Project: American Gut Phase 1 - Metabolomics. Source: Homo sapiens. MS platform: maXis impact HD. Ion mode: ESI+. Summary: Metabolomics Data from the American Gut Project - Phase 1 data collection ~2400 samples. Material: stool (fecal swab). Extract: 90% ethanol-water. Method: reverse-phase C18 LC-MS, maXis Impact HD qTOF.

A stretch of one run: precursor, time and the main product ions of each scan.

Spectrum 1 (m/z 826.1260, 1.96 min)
**Dominant (above 50% of base peak)** 622.0328
**Major (20-50%)** 188.0673,623.0268
**Minor (5-20%)** 190.0733,205.0948,206.1024,207.9580,244.9237,472.5556,558.0233,608.9275,747.0386,751.5405,824.0167

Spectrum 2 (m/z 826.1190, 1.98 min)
**Dominant (above 50% of base peak)** 622.0303
**Major (20-50%)** 188.0657,205.0945
**Minor (5-20%)** 209.1291,276.0876,289.9870,311.9626,364.0060,523.8683,524.0122,582.8105,623.0359,645.1260,696.0433

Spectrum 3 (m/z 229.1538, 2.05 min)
**Dominant (above 50% of base peak)** 116.0685,229.1525
**Major (20-50%)** 86.0956
**Minor (5-20%)** 128.9889,132.1018,159.9664,163.9421,165.0831,165.9100,167.1019,167.1496,181.9424,186.9566,204.9620

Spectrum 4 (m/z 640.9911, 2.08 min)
**Dominant (above 50% of base peak)** 602.0209
**Major (20-50%)** 328.9413,371.9643,387.0373,463.9738,564.0335,638.0435
**Minor (5-20%)** 351.9662,361.0884,393.0746,488.7068,493.6776,519.0139,638.9826

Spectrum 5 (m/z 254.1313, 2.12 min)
**Dominant (above 50% of base peak)** 239.1496
**Major (20-50%)** 89.0581,103.0372,207.1222
**Minor (5-20%)** 87.0429,103.0777,107.0683,121.0372,121.0541,122.0874,133.0849,147.0554,151.0927,239.0983

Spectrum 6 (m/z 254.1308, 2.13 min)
**Dominant (above 50% of base peak)** 133.0855,239.1474
**Major (20-50%)** 89.0576,207.1225
**Minor (5-20%)** 87.0449,103.0363,126.0583,131.0710,151.0919,235.1156
**Trace (below 5%)** 121.0847,147.0628,230.0331,231.8900

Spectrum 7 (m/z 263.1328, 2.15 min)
**Dominant (above 50% of base peak)** 261.1301
**Major (20-50%)** 263.1362
**Minor (5-20%)** 133.0289,150.0514,170.0822,179.0196,199.1189,199.9820,204.0085,205.0623,217.0877,234.9438,246.1418

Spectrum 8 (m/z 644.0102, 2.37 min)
**Dominant (above 50% of base peak)** 644.0125
**Minor (5-20%)** 198.8687,283.0977,287.0946,341.9993,378.1853,383.1747,448.2066,497.1972,526.9033,541.0466,602.0286,641.5065,641.5804

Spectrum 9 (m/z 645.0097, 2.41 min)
**Dominant (above 50% of base peak)** 331.9536,447.0280,456.9844,469.9922,513.9122,521.0032,536.2108,602.0424,611.7828,627.0472,642.3600,643.2947,645.0053
**Major (20-50%)** 230.1401

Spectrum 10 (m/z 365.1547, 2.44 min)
**Dominant (above 50% of base peak)** 363.1585,365.1561
**Minor (5-20%)** 179.1075,196.0165,204.0284,204.9857,209.0978,219.1322,233.0636,260.1249,305.2534,327.0500,349.1078,363.1948

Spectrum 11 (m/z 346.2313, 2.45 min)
**Dominant (above 50% of base peak)** 327.1999
**Major (20-50%)** 89.0587,133.0845,177.1103,328.2036
**Minor (5-20%)** 134.0886,344.2238
**Trace (below 5%)** 90.0619,178.1178,283.1743,329.2041

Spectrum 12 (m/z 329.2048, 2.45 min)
**Dominant (above 50% of base peak)** 89.0585,133.0844,327.2007
**Major (20-50%)** 177.1129
**Minor (5-20%)** 90.0624,134.0889,221.1372,239.1474,283.1709,329.2039
**Trace (below 5%)** 87.0420,195.1228,196.1218,284.1896

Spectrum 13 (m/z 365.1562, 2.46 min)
**Dominant (above 50% of base peak)** 363.1614
**Major (20-50%)** 365.1556
**Minor (5-20%)** 305.1564

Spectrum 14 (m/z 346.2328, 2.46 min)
**Dominant (above 50% of base peak)** 327.2002
**Major (20-50%)** 89.0588,133.0850,177.1106,328.2055
**Minor (5-20%)** 329.2032,344.2273
**Trace (below 5%)** 90.0620,134.0886,178.1135,221.1381,239.1463,283.1767

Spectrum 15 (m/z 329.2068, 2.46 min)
**Dominant (above 50% of base peak)** 89.0590,133.0849,177.1112,327.1984
**Minor (5-20%)** 134.0896,221.1358,329.2094
**Trace (below 5%)** 90.0610,131.0616,178.1138,179.1307,236.0977,239.1416,283.1616

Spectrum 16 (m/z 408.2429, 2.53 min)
**Dominant (above 50% of base peak)** 371.2166
**Major (20-50%)** 212.1306,323.1933,324.1969,372.2244,389.2250
**Minor (5-20%)** 86.0950,98.0991,164.1050,186.1144,202.9786,230.1317,353.2076,408.2399

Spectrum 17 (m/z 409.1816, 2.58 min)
**Dominant (above 50% of base peak)** 409.1826
**Minor (5-20%)** 371.2159,407.1876,407.2303
**Trace (below 5%)** 168.1005,186.1124,212.1277,230.1347,252.0849,323.1888,349.1949,372.2193,389.2244,399.8960

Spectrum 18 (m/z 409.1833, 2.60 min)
**Dominant (above 50% of base peak)** 407.1886
**Major (20-50%)** 409.1850
**Minor (5-20%)** 349.1833

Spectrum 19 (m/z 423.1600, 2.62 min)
**Dominant (above 50% of base peak)** 421.1679
**Major (20-50%)** 363.1624
**Minor (5-20%)** 423.1634
**Trace (below 5%)** 305.1482,364.1626,365.1624

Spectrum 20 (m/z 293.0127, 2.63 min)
**Dominant (above 50% of base peak)** 293.0136
**Minor (5-20%)** 123.0521,145.1010,168.0491,241.0387
**Trace (below 5%)** 197.0514,273.8676

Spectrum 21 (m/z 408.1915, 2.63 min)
**Dominant (above 50% of base peak)** 349.1810,408.1908
**Minor (5-20%)** 349.0898,350.1883
**Trace (below 5%)** 122.0576,162.0596,164.0644,193.0504,201.1542,259.2210,293.0132,329.9810,331.2127,389.1877

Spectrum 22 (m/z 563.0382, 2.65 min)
**Dominant (above 50% of base peak)** 293.0131
**Minor (5-20%)** 271.0348,294.0095,295.0114
**Trace (below 5%)** 274.8933,293.1042,311.0477,363.0138,481.2611,482.2655,497.2214

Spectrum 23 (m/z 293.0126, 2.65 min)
**Dominant (above 50% of base peak)** 293.0124
**Minor (5-20%)** 84.9575,112.0817,132.0865,143.9671,154.0213,195.0504,199.9534,222.0894,229.1102,235.0356,245.9967,265.8964,291.1793

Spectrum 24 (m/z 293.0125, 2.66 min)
**Dominant (above 50% of base peak)** 293.0111
**Minor (5-20%)** 77.0608,153.9814,155.9732,178.0886,193.1411,213.1495,272.0054
**Trace (below 5%)** 221.1572,243.0269

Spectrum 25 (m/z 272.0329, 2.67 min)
**Dominant (above 50% of base peak)** 156.0103
**Major (20-50%)** 108.0432
**Minor (5-20%)** 92.0483,157.0129,158.0091
**Trace (below 5%)** 116.0263,272.0330

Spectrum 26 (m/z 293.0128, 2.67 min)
**Dominant (above 50% of base peak)** 293.0096
**Minor (5-20%)** 171.1353,177.0214,181.1110,196.0660,217.8818,259.0129,273.8394,277.1876
**Trace (below 5%)** 149.0941

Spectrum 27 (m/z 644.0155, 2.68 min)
**Dominant (above 50% of base peak)** 644.0087
**Major (20-50%)** 481.2592
**Minor (5-20%)** 184.1142,271.0310,289.9417,293.0204,351.7792,357.1857,373.0633,533.9978,582.0121,602.0353,641.0141,641.2335

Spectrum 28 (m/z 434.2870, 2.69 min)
**Dominant (above 50% of base peak)** 415.2541
**Major (20-50%)** 89.0588,133.0841,177.1103,416.2556,432.2792
**Minor (5-20%)** 221.1366,417.2615
**Trace (below 5%)** 87.0436,90.0621,134.0886,283.1737,327.1974,371.2278

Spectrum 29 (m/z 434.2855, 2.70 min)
**Dominant (above 50% of base peak)** 415.2534
**Major (20-50%)** 89.0586,133.0848,416.2560,432.2799
**Minor (5-20%)** 177.1106,221.1379,417.2581
**Trace (below 5%)** 131.0709,134.0875,178.1157,265.1637,327.1995,371.2268

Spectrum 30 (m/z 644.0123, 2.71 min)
**Dominant (above 50% of base peak)** 641.0179,641.2250,644.0143
**Major (20-50%)** 137.0253,311.9417,387.1428,393.8281,481.2632,519.2662,596.9404,599.9570,602.0158,641.5314
**Minor (5-20%)** 331.9595

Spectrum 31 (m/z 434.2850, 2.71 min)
**Dominant (above 50% of base peak)** 415.2536
**Major (20-50%)** 89.0586,133.0850,416.2574,432.2803
**Minor (5-20%)** 177.1110,221.1378
**Trace (below 5%)** 134.0891,265.1628,327.2014,371.2273,417.2581

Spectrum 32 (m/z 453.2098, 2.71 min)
**Dominant (above 50% of base peak)** 453.2084
**Major (20-50%)** 451.2159
**Minor (5-20%)** 393.2095
**Trace (below 5%)** 120.0740,166.0866,211.1460,275.0628,299.1048,330.8950,352.9425,410.0915,420.2784,451.1375,451.4172

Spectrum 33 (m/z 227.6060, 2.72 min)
**Dominant (above 50% of base peak)** 161.0657,205.0876,207.0484,208.0907
**Major (20-50%)** 148.0580,152.0609,163.0213,163.9383,174.0735,181.0361,183.0791,189.0450
**Minor (5-20%)** 80.0499,210.1060

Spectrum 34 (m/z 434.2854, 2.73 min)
**Dominant (above 50% of base peak)** 415.2530
**Major (20-50%)** 89.0585,133.0844,416.2567,432.2793
**Minor (5-20%)** 177.1106
**Trace (below 5%)** 134.0885,221.1379,265.1629,309.1880,327.2013,371.2269,417.2607

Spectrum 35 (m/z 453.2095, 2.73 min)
**Dominant (above 50% of base peak)** 451.2132
**Major (20-50%)** 453.2088
**Minor (5-20%)** 393.2092,394.2116

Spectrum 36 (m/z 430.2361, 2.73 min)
**Dominant (above 50% of base peak)** 415.2529
**Major (20-50%)** 89.0591,133.0849
**Minor (5-20%)** 103.0375,177.1111,221.1363,416.2572
**Trace (below 5%)** 87.0429,265.1646,327.1985,371.2230

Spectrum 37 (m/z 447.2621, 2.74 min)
**Dominant (above 50% of base peak)** 429.2330
**Major (20-50%)** 103.0376,133.0847
**Minor (5-20%)** 87.0420,89.0595,177.1101,191.0892,221.1351,235.1200,383.2232,393.2074,411.2216,430.2356,447.2664

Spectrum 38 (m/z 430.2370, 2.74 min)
**Dominant (above 50% of base peak)** 415.2530
**Major (20-50%)** 89.0589,133.0846
**Minor (5-20%)** 103.0373,134.0911,177.1105,221.1361,416.2553
**Trace (below 5%)** 131.0708,135.1000,147.0622,239.1418,327.1996,430.2327

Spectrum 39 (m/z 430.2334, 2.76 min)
**Dominant (above 50% of base peak)** 89.0582,415.2526
**Major (20-50%)** 103.0393,133.0840,177.1117
**Minor (5-20%)** 221.1389,235.1175,327.2018,416.2524,430.2396
**Trace (below 5%)** 87.0446,147.0628,191.0952,393.0291

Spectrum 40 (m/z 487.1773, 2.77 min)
**Dominant (above 50% of base peak)** 429.1676,487.1726
**Minor (5-20%)** 129.0562,213.1534,214.9215,243.1133,248.1451,257.0748,305.9066,322.0453,339.8451,385.1474,424.8736,485.2596

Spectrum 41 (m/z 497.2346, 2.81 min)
**Dominant (above 50% of base peak)** 497.2367
**Minor (5-20%)** 495.2433
**Trace (below 5%)** 98.9760,133.0821,177.0652,194.0732,218.9270,239.1016,249.0881,253.0955,355.0983,400.1487,420.1066,464.9883

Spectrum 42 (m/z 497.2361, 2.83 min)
**Dominant (above 50% of base peak)** 495.2406,497.2362
**Major (20-50%)** 437.2284
**Trace (below 5%)** 438.2321,495.2949

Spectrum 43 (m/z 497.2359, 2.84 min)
**Dominant (above 50% of base peak)** 495.2407
**Minor (5-20%)** 437.2373,497.2370
**Trace (below 5%)** 438.2387,495.3063

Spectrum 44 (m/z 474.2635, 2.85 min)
**Dominant (above 50% of base peak)** 459.2795
**Major (20-50%)** 89.0585,133.0851
**Minor (5-20%)** 177.1096,221.1371,460.2812
**Trace (below 5%)** 87.0439,103.0380,131.0667,265.1633,309.1907,371.2217,415.2535

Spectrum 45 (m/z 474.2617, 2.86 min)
**Dominant (above 50% of base peak)** 89.0586,133.0849,459.2784
**Major (20-50%)** 177.1124
**Minor (5-20%)** 87.0419,103.0375,131.0692,221.1389,460.2810
**Trace (below 5%)** 147.0639,175.0956,191.0838,415.2568,474.2632

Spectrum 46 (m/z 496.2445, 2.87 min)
**Dominant (above 50% of base peak)** 496.2433
**Major (20-50%)** 437.2348
**Minor (5-20%)** 438.2346,439.2602,493.2608
**Trace (below 5%)** 177.1069,254.0886,302.2340,407.9185,419.2241,421.2065,433.2740,480.4746,489.4895

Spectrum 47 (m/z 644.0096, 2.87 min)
**Dominant (above 50% of base peak)** 644.0062
**Minor (5-20%)** 285.9524,309.9434,380.0485,392.8749,395.2080,430.2060,469.6700,556.0661,577.9416,602.0280,640.9775,642.0143,642.3553

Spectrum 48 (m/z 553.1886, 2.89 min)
**Dominant (above 50% of base peak)** 553.1849
**Minor (5-20%)** 147.0430,200.0145,202.9670,205.0017,211.0148,212.8952,223.0642,234.9130,255.0620,288.1141,475.2434,514.1930,548.0208

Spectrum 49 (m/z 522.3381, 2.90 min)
**Dominant (above 50% of base peak)** 503.3062,520.3320
**Major (20-50%)** 89.0585,133.0848,504.3088
**Minor (5-20%)** 177.1111,221.1365,505.3128,522.3389
**Trace (below 5%)** 87.0430,134.0882,265.1622,309.1876,459.2800

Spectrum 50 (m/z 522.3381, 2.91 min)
**Dominant (above 50% of base peak)** 503.3056,520.3328
**Major (20-50%)** 89.0587,133.0849,504.3097
**Minor (5-20%)** 177.1110,221.1375,505.3102,522.3371
**Trace (below 5%)** 87.0431,134.0880,265.1633,309.1884,459.2774

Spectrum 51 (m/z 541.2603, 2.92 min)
**Dominant (above 50% of base peak)** 539.2652,541.2621
**Minor (5-20%)** 481.2642,482.2716
**Trace (below 5%)** 129.1397,149.1159,217.0685,257.0643,381.1891,394.2369,435.0536,481.0681,505.0581,519.8890

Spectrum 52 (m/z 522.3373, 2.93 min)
**Dominant (above 50% of base peak)** 89.0585,503.3057,520.3318
**Major (20-50%)** 133.0848,177.1108,504.3093
**Minor (5-20%)** 221.1392,505.3105,522.3350
**Trace (below 5%)** 87.0434,134.0890,265.1625,309.1923,415.2498

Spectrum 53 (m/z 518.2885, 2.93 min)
**Dominant (above 50% of base peak)** 503.3057
**Major (20-50%)** 89.0587,133.0852
**Minor (5-20%)** 177.1111,221.1365,504.3074
**Trace (below 5%)** 87.0431,103.0393,131.0700,265.1614,283.1752,309.1897,415.2536,459.2770

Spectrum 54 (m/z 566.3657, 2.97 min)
**Dominant (above 50% of base peak)** 547.3325,564.3608
**Major (20-50%)** 89.0586,133.0851
**Minor (5-20%)** 177.1107,548.3348,566.3656
**Trace (below 5%)** 87.0426,90.0624,131.0698,221.1386,265.1650,503.3032,549.3411

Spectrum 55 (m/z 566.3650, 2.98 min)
**Dominant (above 50% of base peak)** 547.3325,564.3584
**Major (20-50%)** 89.0588,133.0849
**Minor (5-20%)** 177.1109,548.3339,566.3660
**Trace (below 5%)** 87.0433,134.0874,221.1369,265.1614,309.1895,549.3373

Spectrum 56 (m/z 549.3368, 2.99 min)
**Dominant (above 50% of base peak)** 89.0585,133.0851,547.3311
**Major (20-50%)** 177.1107
**Minor (5-20%)** 87.0428,103.0378,131.0679,134.0872,178.1151,221.1366,265.1635,283.1751,531.2640,549.3298

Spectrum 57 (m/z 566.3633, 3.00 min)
**Dominant (above 50% of base peak)** 547.3316,564.3586
**Major (20-50%)** 89.0588,133.0844
**Minor (5-20%)** 177.1111,548.3348,566.3643
**Trace (below 5%)** 87.0433,131.0691,134.0865,221.1370,549.3370

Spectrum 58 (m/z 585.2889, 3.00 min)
**Dominant (above 50% of base peak)** 583.2935,585.2893
**Minor (5-20%)** 525.2853,526.2971
**Trace (below 5%)** 413.1800,459.2804,583.1873

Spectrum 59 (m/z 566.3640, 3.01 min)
**Dominant (above 50% of base peak)** 547.3328,564.3589
**Major (20-50%)** 89.0586,133.0846
**Minor (5-20%)** 177.1117,221.1367,548.3344,566.3583
**Trace (below 5%)** 131.0676,134.0898,178.1129,549.3368

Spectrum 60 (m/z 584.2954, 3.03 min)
**Dominant (above 50% of base peak)** 584.2960
**Major (20-50%)** 525.2910
**Minor (5-20%)** 526.2980
**Trace (below 5%)** 258.1445,267.9452,301.9449,313.0855,388.0229,393.0004,406.0374,435.2105,468.9874,558.0153,581.1578

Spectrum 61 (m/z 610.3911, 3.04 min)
**Dominant (above 50% of base peak)** 608.3854
**Major (20-50%)** 89.0586,133.0845,591.3590
**Minor (5-20%)** 177.1109,592.3597,610.3876
**Trace (below 5%)** 90.0631,134.0878,221.1356,309.1874,593.3657

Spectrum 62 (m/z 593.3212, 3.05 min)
**Dominant (above 50% of base peak)** 89.0589,133.0845,177.1115,591.3603
**Minor (5-20%)** 103.0371,131.0693,175.0965,178.1140,221.1373,265.1622,539.2674,547.3337,575.2872,593.3229

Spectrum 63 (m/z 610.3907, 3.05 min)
**Dominant (above 50% of base peak)** 608.3849
**Major (20-50%)** 133.0841,591.3575
**Minor (5-20%)** 89.0590,177.1109,592.3612,610.3917
**Trace (below 5%)** 131.0696,221.1368,593.3682

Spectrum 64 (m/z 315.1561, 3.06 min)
**Dominant (above 50% of base peak)** 315.1551
**Minor (5-20%)** 89.0580,144.0770,189.0422,196.0831,207.0525,233.0719,251.0848,293.1422
**Trace (below 5%)** 174.0693,183.0772,240.1105,271.1226,277.0925

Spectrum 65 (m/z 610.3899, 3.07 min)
**Dominant (above 50% of base peak)** 608.3849
**Major (20-50%)** 133.0848,591.3592
**Minor (5-20%)** 89.0588,177.1107,592.3591,610.3918
**Trace (below 5%)** 87.0429,265.1620,593.3680

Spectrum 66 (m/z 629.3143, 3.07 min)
**Dominant (above 50% of base peak)** 627.3177
**Major (20-50%)** 629.3141
**Minor (5-20%)** 569.3169,570.3298
**Trace (below 5%)** 418.6896

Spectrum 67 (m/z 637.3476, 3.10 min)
**Dominant (above 50% of base peak)** 89.0582,133.0852,177.1105,635.3829
**Major (20-50%)** 103.0381,221.1389
**Minor (5-20%)** 131.0671,175.0931,191.0933,265.1605,327.2015,353.2197,397.2501,583.3007

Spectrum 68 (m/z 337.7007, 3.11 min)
**Dominant (above 50% of base peak)** 89.0589,133.0845
**Major (20-50%)** 144.0773,163.0282,166.0880,210.1139,315.1538,329.1889
**Minor (5-20%)** 177.1090,233.0700,240.1001,251.0836,254.1370,277.0916

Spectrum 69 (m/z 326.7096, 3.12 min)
**Dominant (above 50% of base peak)** 89.0587,133.0845
**Major (20-50%)** 182.0861
**Minor (5-20%)** 124.0779,144.0734,166.0913,177.1116,188.1012,210.1131,221.1376,247.1025,265.1683,320.7075,325.1601

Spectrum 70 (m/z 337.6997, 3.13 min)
**Dominant (above 50% of base peak)** 89.0577,144.0739,166.0908
**Major (20-50%)** 90.0603,133.0851,188.1035,233.0686,315.1476
**Minor (5-20%)** 173.0768,207.0572,210.1083,227.1052,259.0833,329.1818

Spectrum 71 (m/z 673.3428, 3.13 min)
**Dominant (above 50% of base peak)** 671.3475,673.3485
**Minor (5-20%)** 613.3411,614.3590
**Trace (below 5%)** 135.1558,163.1118,169.0989,250.0025,281.0860,357.1563,436.7356,574.1690,620.0189,670.4137

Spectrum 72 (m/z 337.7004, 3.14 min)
**Dominant (above 50% of base peak)** 89.0585,133.0837,210.1179,315.1556
**Major (20-50%)** 144.0746,166.0916,188.0992,213.9473,321.1270
**Minor (5-20%)** 145.8593,173.0761,196.0785,232.1258,259.0050

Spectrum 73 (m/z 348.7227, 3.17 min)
**Dominant (above 50% of base peak)** 89.0584,133.0848,177.1109
**Major (20-50%)** 221.1366
**Minor (5-20%)** 87.0461,90.0654,113.0619,124.0784,134.0867,155.1003,178.1205,188.0976,243.1512,347.1623

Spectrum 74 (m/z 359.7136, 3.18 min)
**Dominant (above 50% of base peak)** 89.0582,133.0833,144.0765,166.0892,351.1989
**Major (20-50%)** 177.1135,188.1005,210.1175,232.1305
**Minor (5-20%)** 134.0847,199.1238,233.0652,329.1896,340.7088

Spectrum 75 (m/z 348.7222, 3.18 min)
**Dominant (above 50% of base peak)** 89.0579,133.0854,177.1118
**Major (20-50%)** 102.0660,199.1250,221.1376
**Minor (5-20%)** 124.0824,155.0989,164.1057,210.1316,243.1533,265.1627,340.2183,340.7082

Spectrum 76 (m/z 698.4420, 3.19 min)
**Dominant (above 50% of base peak)** 696.4371
**Major (20-50%)** 89.0583,133.0850,679.4095
**Minor (5-20%)** 87.0433,177.1117,680.4196,698.4484
**Trace (below 5%)** 90.0622,134.0859

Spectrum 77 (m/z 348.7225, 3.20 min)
**Dominant (above 50% of base peak)** 89.0575,133.0845
**Major (20-50%)** 177.1097,199.1246,221.1381
**Minor (5-20%)** 80.0544,87.0417,90.0618,124.0783,146.0948,155.1001,166.0883,265.1740,340.2031

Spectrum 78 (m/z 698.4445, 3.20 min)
**Dominant (above 50% of base peak)** 696.4363
**Major (20-50%)** 89.0583,133.0846,679.4176
**Minor (5-20%)** 87.0438,177.1110,680.4158,698.4393
**Trace (below 5%)** 175.0943,221.1373,681.4050,696.3024,696.3535

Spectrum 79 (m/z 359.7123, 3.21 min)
**Dominant (above 50% of base peak)** 89.0580,133.0869,188.1025,351.1993
**Major (20-50%)** 102.0704,166.0912,204.0998,233.0689
**Minor (5-20%)** 103.0371,118.9369,218.0979,287.1545,337.1689,337.6796

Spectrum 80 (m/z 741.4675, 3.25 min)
**Dominant (above 50% of base peak)** 89.0586,133.0841,741.4685
**Major (20-50%)** 177.1109,723.4402
**Minor (5-20%)** 87.0424,175.0979,221.1458,263.1560,397.2399,723.2950,724.4338
**Trace (below 5%)** 171.0643,679.4038

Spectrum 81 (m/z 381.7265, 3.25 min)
**Dominant (above 50% of base peak)** 89.0588,133.0845
**Major (20-50%)** 166.0894,177.1096,188.1027,232.1304,373.2127
**Minor (5-20%)** 124.0799,144.0754,155.1006,221.1398,362.2246,362.7247,373.7205

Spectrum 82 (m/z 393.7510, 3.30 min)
**Dominant (above 50% of base peak)** 89.0591,133.0847
**Major (20-50%)** 144.0735,177.1111,221.1363
**Minor (5-20%)** 80.0518,90.0628,124.0812,134.0888,146.0940,155.0979,188.1039,199.1237,265.1682

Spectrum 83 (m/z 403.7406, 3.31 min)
**Dominant (above 50% of base peak)** 89.0589,133.0844,395.2276
**Major (20-50%)** 144.0754,166.0895,177.1116,188.1024,221.1360,276.1556,384.2342,395.7271
**Minor (5-20%)** 210.1160,232.1279,254.1438

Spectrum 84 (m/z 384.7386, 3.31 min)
**Dominant (above 50% of base peak)** 89.0595,133.0835
**Major (20-50%)** 80.0546,102.0663,155.0976,177.1115,199.1247
**Minor (5-20%)** 124.0783,131.0692,133.0477,142.0894,206.1190,221.1355,283.1708

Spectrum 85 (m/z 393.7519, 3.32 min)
**Dominant (above 50% of base peak)** 89.0583
**Major (20-50%)** 133.0850,144.0774,177.1103
**Minor (5-20%)** 80.0559,87.0412,102.0654,155.0962,166.0884,175.0972,188.1037,195.0924,199.1271,221.1328

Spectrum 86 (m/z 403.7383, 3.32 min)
**Dominant (above 50% of base peak)** 89.0579,133.0851
**Major (20-50%)** 144.0751,155.1004,177.1108,210.1151,384.2318,395.2285
**Minor (5-20%)** 166.0899,188.1037,193.0500,232.1235,254.1395,265.1723

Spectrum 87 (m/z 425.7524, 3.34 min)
**Dominant (above 50% of base peak)** 89.0582,133.0836
**Major (20-50%)** 144.0761,166.0890,177.1089,188.1003,221.1355,232.1294,417.2453
**Minor (5-20%)** 80.0537,134.0888,199.1276,210.1138,406.2450

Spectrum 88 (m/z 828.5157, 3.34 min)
**Dominant (above 50% of base peak)** 828.5213
**Major (20-50%)** 89.0589,133.0850
**Minor (5-20%)** 87.0416,134.0894,177.1096,243.1613,811.4803,811.5183,812.5131,813.4911
**Trace (below 5%)** 398.2443,420.0095,616.2638

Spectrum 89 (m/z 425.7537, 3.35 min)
**Dominant (above 50% of base peak)** 89.0586,133.0849
**Major (20-50%)** 144.0768,166.0887,177.1094,188.1030,210.1149,254.1393,417.2374,417.7447
**Minor (5-20%)** 155.0986,199.1230,232.1275,406.2498

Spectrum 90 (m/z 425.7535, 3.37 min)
**Dominant (above 50% of base peak)** 89.0588,133.0845,177.1096,210.1140,417.2385
**Major (20-50%)** 144.0770,166.0918,188.1020,221.1362,254.1438,406.2483
**Minor (5-20%)** 218.1034,232.1317,417.7455

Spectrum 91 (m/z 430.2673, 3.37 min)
**Dominant (above 50% of base peak)** 428.2300
**Major (20-50%)** 133.0853,428.7292
**Minor (5-20%)** 89.0588,112.0718,124.0785,168.0629,177.1044,188.0953,221.1340,380.2084,424.2358,426.2422
**Trace (below 5%)** 243.1567
